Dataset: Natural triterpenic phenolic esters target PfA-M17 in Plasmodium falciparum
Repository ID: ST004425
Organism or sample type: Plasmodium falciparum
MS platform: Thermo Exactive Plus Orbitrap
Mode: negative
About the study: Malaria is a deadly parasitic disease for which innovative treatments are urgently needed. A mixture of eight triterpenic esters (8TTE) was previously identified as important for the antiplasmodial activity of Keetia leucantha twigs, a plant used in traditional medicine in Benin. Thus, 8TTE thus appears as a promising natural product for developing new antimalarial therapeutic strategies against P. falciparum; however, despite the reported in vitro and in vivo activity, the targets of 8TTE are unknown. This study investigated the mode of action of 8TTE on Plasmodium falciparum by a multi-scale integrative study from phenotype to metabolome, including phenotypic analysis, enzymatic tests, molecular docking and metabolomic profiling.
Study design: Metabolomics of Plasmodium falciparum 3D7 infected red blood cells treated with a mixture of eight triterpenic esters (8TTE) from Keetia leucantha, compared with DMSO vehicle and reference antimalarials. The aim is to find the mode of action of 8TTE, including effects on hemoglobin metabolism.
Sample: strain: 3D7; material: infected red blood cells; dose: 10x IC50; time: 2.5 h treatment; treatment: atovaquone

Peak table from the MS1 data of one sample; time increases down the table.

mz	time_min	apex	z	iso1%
96.969	0.03	1.7e6	-	-
96.969	0.06	1.5e6	-	-
96.969	0.18	1.4e6	-	-
141.016	0.20	5.2e6	-	-
96.969	0.26	1.5e6	-	-
141.016	0.27	5.4e6	-	-
141.016	0.33	5.4e6	-	-
96.969	0.36	1.4e6	-	-
155.001	0.43	8.9e5	-	-
96.969	0.46	1.5e6	-	-
96.969	0.52	1.4e6	-	-
96.969	0.63	1.3e6	-	-
116.928	0.68	1.1e6	-	-
141.016	0.70	5.4e6	-	-
96.969	0.76	1.4e6	-	-
116.928	0.78	1.3e6	-	-
202.026	0.80	1.7e6	-	-
236.991	0.82	9.7e5	1	4
176.980	0.82	6.3e5	1	4
343.036	0.83	3.9e6	1	31
425.039	0.84	5.9e5	1	24
284.028	0.85	6.0e5	1	27
119.034	0.85	5.0e5	-	-
365.030	0.86	3.0e6	1	13
202.028	0.86	7.2e5	-	-
447.033	0.87	2.5e6	1	20
169.047	0.88	8.0e5	-	-
529.036	0.88	6.4e5	1	26
116.928	0.89	7.4e5	-	-
227.100	0.89	6.3e5	-	-
141.014	0.92	1.3e6	-	-
116.928	0.93	5.4e5	-	-
145.097	0.95	8.2e5	-	-
119.034	0.97	6.3e5	-	-
201.025	1.02	1.4e6	-	-
223.014	1.03	5.2e5	-	-
158.988	1.05	1.2e6	-	-
227.100	1.06	6.9e5	-	-
223.013	1.10	6.1e5	-	-
201.025	1.11	1.7e6	-	-
227.100	1.11	8.1e5	-	-
174.956	1.11	5.2e5	-	-
201.025	1.13	1.7e6	-	-
463.007	1.13	5.6e5	1	24
797.038	1.15	8.8e5	1	29
140.998	1.16	5.4e5	-	-
223.013	1.19	8.3e5	-	-
154.061	1.20	1.1e6	-	-
471.032	1.20	7.1e5	-	-
731.010	1.21	3.8e6	1	21
145.097	1.21	1.9e6	1	7
157.993	1.21	1.8e6	-	-
772.011	1.21	5.2e5	2	54
715.036	1.22	3.1e6	1	21
227.100	1.22	2.0e6	1	8
140.778	1.22	6.6e5	-	-
323.000	1.23	5.3e5	1	13
127.001	1.23	5.1e5	-	-
169.047	1.25	2.0e6	1	7
102.056	1.25	1.2e6	-	-
418.973	1.26	5.1e6	1	11
500.975	1.26	4.2e6	1	12
336.970	1.26	4.1e6	1	9
582.978	1.26	3.7e6	1	18
664.981	1.26	3.4e6	1	18
470.031	1.26	3.2e6	-	-
746.984	1.26	1.9e6	1	23
186.037	1.26	1.8e6	-	-
254.967	1.26	9.6e5	-	-
598.952	1.26	7.1e5	1	30
680.954	1.26	6.4e5	-	-
762.957	1.26	6.2e5	-	-
516.949	1.26	6.1e5	-	-
141.028	1.27	1.4e6	1	5
223.014	1.27	1.2e6	-	-
179.055	1.27	1.2e6	-	-
430.067	1.27	1.1e6	-	-
141.023	1.27	6.7e5	-	-
141.020	1.28	2.6e6	1	10
266.061	1.28	2.5e6	1	7
255.106	1.28	1.9e6	1	9
348.064	1.28	1.8e6	1	11
104.035	1.28	1.8e6	-	-
318.067	1.28	1.5e6	1	12
364.038	1.28	7.3e5	-	-
200.032	1.28	7.2e5	-	-
400.070	1.28	6.2e5	-	-
512.069	1.28	5.9e5	-	-
337.109	1.28	5.4e5	-	-
446.041	1.28	5.4e5	-	-
173.104	1.29	5.0e6	1	7
213.048	1.29	3.9e6	1	7
156.027	1.29	3.9e6	-	-
119.034	1.29	1.6e6	-	-
268.040	1.29	1.3e6	-	-
252.045	1.29	1.0e6	-	-
295.051	1.29	1.0e6	-	-
238.030	1.29	9.2e5	-	-
320.033	1.29	9.0e5	1	12
350.043	1.29	8.4e5	-	-
391.070	1.29	8.3e5	-	-
334.048	1.29	7.5e5	-	-
565.102	1.29	7.0e5	-	-
499.073	1.29	5.7e5	-	-
402.036	1.29	5.5e5	-	-
401.096	1.30	5.1e6	-	-
88.040	1.30	4.9e6	1	4
263.096	1.30	3.4e6	1	13
118.050	1.30	3.1e6	1	12
321.079	1.30	3.0e6	-	-
200.053	1.30	2.9e6	-	-
335.067	1.30	2.2e6	1	10
483.099	1.30	2.0e6	-	-
309.067	1.30	1.9e6	-	-
89.024	1.30	1.4e6	-	-
417.070	1.30	9.4e5	-	-
165.077	1.30	8.0e5	-	-
130.050	1.30	4.1e6	1	7
334.124	1.30	2.9e6	-	-
140.011	1.30	2.7e6	-	-
311.108	1.30	2.4e6	1	7
254.087	1.30	2.2e6	-	-
405.141	1.30	2.2e6	-	-
364.115	1.30	1.9e6	-	-
113.035	1.30	1.7e6	-	-
348.120	1.30	1.7e6	-	-
282.118	1.30	1.5e6	-	-
127.051	1.30	1.3e6	1	7
378.130	1.30	1.2e6	-	-
155.001	1.30	1.1e6	-	-
334.104	1.30	1.0e6	-	-
391.126	1.30	1.0e6	-	-
175.072	1.30	9.5e5	-	-
214.048	1.30	9.0e5	-	-
513.144	1.30	7.1e5	-	-
128.035	1.30	6.1e5	-	-
369.143	1.31	4.7e6	1	13
392.160	1.31	3.3e6	1	15
333.078	1.31	1.9e6	1	8
735.268	1.31	7.8e5	1	26
215.103	1.31	5.7e5	1	19
342.133	1.31	5.2e5	-	-
238.088	1.32	2.5e6	-	-
368.148	1.32	5.6e5	-	-
161.045	1.33	2.1e6	-	-
713.286	1.33	1.8e6	1	32
113.024	1.33	1.2e6	-	-
185.092	1.33	5.7e5	-	-
104.035	1.34	2.2e6	-	-
88.040	1.35	3.0e6	-	-
237.117	1.35	1.3e6	-	-
237.065	1.35	1.2e6	1	9
237.100	1.35	1.0e6	-	-
237.085	1.36	5.2e6	-	-
161.045	1.36	2.9e6	1	8
143.034	1.36	1.6e6	1	8
215.103	1.36	7.7e5	-	-
131.034	1.36	6.8e5	-	-
118.051	1.37	3.9e6	-	-
89.024	1.37	3.1e6	1	6
113.024	1.37	1.9e6	-	-
658.254	1.37	1.9e6	1	23
101.024	1.37	1.2e6	1	7
236.991	1.37	8.9e5	-	-
616.207	1.37	8.7e5	1	23
477.174	1.37	7.3e5	1	20
114.056	1.38	5.2e5	-	-
89.024	1.39	3.3e6	-	-
130.050	1.39	2.4e6	-	-
143.034	1.39	1.6e6	-	-
240.079	1.39	1.3e6	1	20
320.074	1.40	3.6e6	-	-
119.034	1.40	2.7e6	1	4
600.219	1.40	7.9e5	1	24
359.118	1.40	7.0e5	1	17
149.045	1.40	6.3e5	-	-
141.016	1.41	4.5e6	-	-
130.050	1.41	2.5e6	-	-
237.064	1.41	7.3e5	-	-
328.127	1.41	6.5e5	1	12
286.080	1.41	5.4e5	-	-
118.051	1.42	3.0e6	-	-
422.142	1.42	1.6e6	1	16
281.030	1.42	9.7e5	-	-
130.062	1.42	5.8e5	-	-
238.091	1.43	1.3e6	-	-
561.174	1.43	7.6e5	1	20
272.089	1.44	6.1e5	1	12
180.059	1.45	1.2e6	-	-
104.035	1.45	1.0e6	-	-
131.046	1.46	2.0e6	-	-
323.077	1.46	1.9e6	-	-
297.121	1.46	8.4e5	-	-
458.180	1.46	5.1e5	1	21
294.118	1.47	1.4e6	1	14
113.024	1.47	9.3e5	-	-
387.143	1.47	7.0e5	1	14
425.144	1.47	6.5e5	-	-
217.118	1.49	5.0e5	1	13
143.034	1.50	7.8e5	-	-
116.928	1.52	5.9e5	-	-
215.032	1.52	8.1e5	1	7
653.280	1.55	6.1e5	1	30
114.056	1.57	2.8e6	-	-
222.014	1.57	1.3e6	-	-
154.062	1.57	9.9e5	-	-
187.108	1.57	5.7e5	-	-
116.071	1.59	2.4e6	-	-
324.082	1.59	8.0e5	1	8
299.137	1.65	2.1e6	1	10
279.072	1.65	6.1e5	-	-
310.150	1.66	5.2e5	1	12
255.132	1.67	5.4e6	1	11
117.075	1.67	2.8e6	1	3
376.151	1.67	1.4e6	1	13
271.021	1.68	8.8e5	1	8
214.048	1.68	8.1e5	1	7
337.135	1.68	5.5e5	1	12
211.000	1.69	1.3e6	1	6
128.071	1.70	3.2e6	-	-
280.077	1.70	1.4e6	1	10
96.969	1.70	8.6e5	-	-
174.956	1.71	7.5e5	-	-
116.928	1.72	1.0e6	-	-
267.132	1.75	1.1e6	1	13
279.131	1.77	6.9e5	1	13
292.077	1.78	1.4e6	1	12
168.066	1.80	1.0e6	-	-
173.092	1.81	6.8e5	-	-
116.928	1.86	1.2e6	-	-
238.993	1.86	7.3e5	-	-
305.022	1.87	2.8e6	1	9
173.092	1.87	1.3e6	1	8
387.025	1.87	8.4e5	1	12
156.990	1.89	3.4e6	1	5
401.096	1.89	5.1e5	1	13
320.996	1.90	8.1e5	1	10
168.066	1.94	5.3e6	1	9
116.928	1.94	1.3e6	-	-
145.061	1.94	7.9e5	-	-
148.043	1.97	1.1e6	1	4
156.990	2.00	3.2e6	-	-
96.969	2.01	8.1e5	-	-
319.076	2.05	1.2e6	1	10
312.049	2.05	9.0e5	1	10
246.020	2.05	5.5e5	1	8
96.969	2.06	8.6e5	-	-
328.106	2.06	7.6e5	1	11
253.085	2.07	4.2e6	1	9
214.015	2.09	8.7e5	1	6
116.928	2.09	1.6e6	-	-
132.012	2.10	1.9e6	1	4
87.045	2.11	5.3e6	-	-
156.990	2.11	2.3e6	-	-
116.928	2.13	1.6e6	-	-
149.046	2.13	6.8e5	-	-
409.098	2.15	1.9e6	1	13
87.045	2.16	5.0e6	-	-
156.990	2.26	2.4e6	-	-
116.928	2.26	1.7e6	-	-
96.969	2.26	9.7e5	-	-
156.990	2.28	2.5e6	-	-
217.118	2.28	8.1e5	1	11
87.045	2.31	5.2e6	-	-
116.928	2.36	1.7e6	-	-
217.002	2.38	1.4e6	-	-
155.001	2.38	6.3e5	-	-
116.928	2.41	1.8e6	-	-
96.969	2.41	9.6e5	-	-
156.990	2.43	2.0e6	-	-
87.045	2.44	5.1e6	-	-
333.048	2.44	9.8e5	1	11
131.090	2.49	7.4e5	-	-
294.093	2.52	6.5e5	1	10
226.074	2.53	8.1e5	-	-
228.063	2.53	7.7e5	-	-
130.084	2.54	8.9e5	1	13
436.239	2.56	6.2e5	1	20
260.088	2.57	8.4e5	1	10
310.150	2.57	6.4e5	-	-
131.084	2.57	5.2e5	1	9
261.181	2.58	3.3e6	1	15
299.137	2.58	6.5e5	1	15
217.082	2.58	5.9e5	1	11
233.077	2.60	1.2e6	1	9
228.063	2.60	6.5e5	-	-
174.956	2.61	1.4e6	-	-
342.127	2.61	6.4e5	1	12
130.089	2.64	1.9e6	-	-
87.045	2.65	4.6e6	-	-
246.072	2.67	1.3e6	1	8
253.085	2.67	5.1e6	1	9
87.045	2.68	4.7e6	-	-
203.067	2.68	2.9e6	1	8
116.928	2.68	2.0e6	-	-
150.041	2.68	2.0e6	-	-
223.019	2.69	6.9e5	-	-
217.002	2.70	1.0e6	1	7
219.061	2.73	2.3e6	-	-
96.969	2.73	9.2e5	-	-
281.136	2.74	6.7e5	1	12
283.163	2.77	5.4e6	1	13
226.074	2.77	1.4e6	1	9
96.969	2.77	1.0e6	-	-
261.181	2.79	5.2e6	1	14
87.045	2.80	5.2e6	-	-
181.069	2.80	5.1e6	-	-
333.142	2.81	2.7e6	1	17
237.090	2.81	1.6e6	-	-
87.045	2.82	5.0e6	-	-
311.160	2.82	4.8e6	1	18
119.034	2.82	6.2e5	-	-
383.121	2.83	3.7e6	1	20
201.124	2.83	1.9e6	1	9
130.089	2.83	1.3e6	-	-
276.053	2.83	6.0e5	1	10
399.095	2.83	5.2e5	1	23
361.139	2.84	4.2e6	1	18
116.928	2.86	3.3e6	-	-
262.069	2.86	7.6e5	1	12
228.048	2.86	5.2e5	-	-
349.100	2.87	1.7e6	1	17
174.956	2.87	9.7e5	-	-
299.121	2.87	8.7e5	1	13
87.045	2.88	4.5e6	-	-
228.048	2.91	1.0e6	1	8
337.062	2.91	7.1e5	1	13
141.017	2.92	1.7e6	-	-
146.042	2.93	1.9e6	-	-
146.041	2.94	1.0e6	-	-
331.054	2.94	7.2e5	1	13
146.058	2.95	1.1e6	-	-
233.077	2.95	5.1e5	1	9
141.017	2.96	9.5e5	-	-
245.970	2.97	1.2e6	1	7
116.928	2.98	2.3e6	-	-
146.093	2.98	1.6e6	-	-
244.022	2.98	1.2e6	-	-
135.031	2.99	4.2e6	-	-
174.956	2.99	9.6e5	-	-
119.034	2.99	6.5e5	-	-
102.056	3.00	3.7e6	-	-
147.051	3.00	6.0e5	-	-
183.970	3.00	5.8e5	-	-
146.032	3.01	1.2e6	-	-
145.996	3.03	1.8e6	-	-
145.794	3.07	8.6e5	-	-
102.056	3.08	4.8e6	1	5
147.042	3.09	1.4e6	1	11
119.034	3.12	6.4e5	-	-
146.029	3.15	6.7e5	-	-
146.067	3.15	6.1e5	-	-
145.997	3.16	1.6e6	-	-
146.064	3.16	6.1e5	-	-
87.045	3.16	5.2e6	-	-
146.032	3.16	1.4e6	1	7
130.087	3.16	9.7e5	-	-
146.033	3.17	1.2e6	1	8
145.998	3.17	5.8e5	-	-
102.056	3.18	2.8e6	-	-
398.116	3.18	1.3e6	-	-
135.031	3.20	1.2e6	-	-
141.017	3.21	1.2e6	-	-
116.928	3.22	1.8e6	-	-
135.031	3.23	7.3e5	-	-
119.034	3.23	5.3e5	-	-
116.928	3.24	1.9e6	-	-
228.048	3.24	1.2e6	1	9
130.087	3.26	1.2e6	-	-
87.045	3.27	4.6e6	-	-
116.928	3.27	2.0e6	-	-
174.956	3.27	8.5e5	-	-
337.062	3.28	5.2e5	-	-
87.045	3.29	4.5e6	-	-
146.048	3.30	1.3e6	-	-
130.087	3.33	1.3e6	-	-
102.056	3.34	7.0e5	-	-
87.045	3.36	4.1e6	-	-
141.016	3.36	3.3e6	-	-
373.208	3.36	2.1e6	1	17
230.085	3.36	5.6e5	-	-
289.114	3.36	5.0e5	-	-
228.048	3.37	2.1e6	1	8
168.027	3.37	9.0e5	1	6
102.056	3.37	5.2e5	-	-
141.016	3.41	4.3e6	-	-
160.935	3.42	5.5e5	-	-
96.969	3.43	7.2e5	-	-
87.045	3.50	4.9e6	-	-
141.016	3.50	4.7e6	1	5
132.030	3.50	5.9e5	-	-
116.928	3.51	1.7e6	-	-
130.087	3.51	1.0e6	-	-
156.990	3.51	5.8e5	1	4
87.045	3.52	4.5e6	-	-
96.969	3.52	8.3e5	-	-
155.001	3.52	7.2e5	-	-
223.019	3.52	5.8e5	1	7
217.002	3.53	1.7e6	1	7
116.928	3.54	1.6e6	-	-
